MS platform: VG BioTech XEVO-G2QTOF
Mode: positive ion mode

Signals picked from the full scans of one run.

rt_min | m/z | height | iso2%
2.85 | 237.092 | 5.3e2 | -
2.86 | 203.080 | 5.3e2 | -
2.86 | 413.140 | 3.9e2 | -
2.86 | 278.165 | 3.8e2 | -
2.86 | 334.033 | 4.0e2 | -
2.87 | 342.099 | 5.1e2 | -
2.87 | 162.038 | 4.5e2 | -
2.87 | 154.990 | 3.6e2 | -
2.87 | 529.233 | 3.9e2 | -
2.87 | 237.086 | 5.4e2 | -
2.87 | 190.073 | 4.3e2 | -
2.87 | 290.112 | 3.8e2 | -
2.87 | 137.024 | 5.2e2 | -
2.88 | 186.960 | 3.9e2 | -
2.88 | 324.093 | 4.1e2 | -
2.88 | 261.147 | 3.9e2 | -
2.89 | 162.041 | 9.5e2 | -
2.89 | 155.035 | 7.0e2 | -
2.89 | 127.037 | 5.1e2 | -
2.89 | 154.990 | 3.6e2 | -
2.90 | 132.048 | 7.0e2 | -
2.90 | 177.056 | 8.0e2 | -
2.90 | 342.106 | 5.8e2 | -
2.90 | 195.066 | 4.1e2 | -
2.90 | 177.053 | 9.7e2 | -
2.91 | 164.077 | 4.9e2 | -
2.91 | 157.050 | 4.5e2 | -
2.92 | 381.094 | 6.2e2 | -
2.92 | 365.126 | 4.8e2 | -
2.92 | 279.134 | 4.6e2 | -
2.92 | 207.064 | 4.0e2 | -
2.93 | 172.076 | 4.0e2 | -
2.93 | 379.055 | 4.4e2 | -
2.93 | 103.054 | 8.7e2 | -
2.93 | 153.055 | 3.6e2 | -
2.93 | 381.093 | 8.3e2 | -
2.93 | 396.051 | 7.1e2 | -
2.93 | 164.080 | 5.8e2 | -
2.93 | 180.073 | 3.8e2 | -
2.93 | 180.084 | 3.6e2 | -
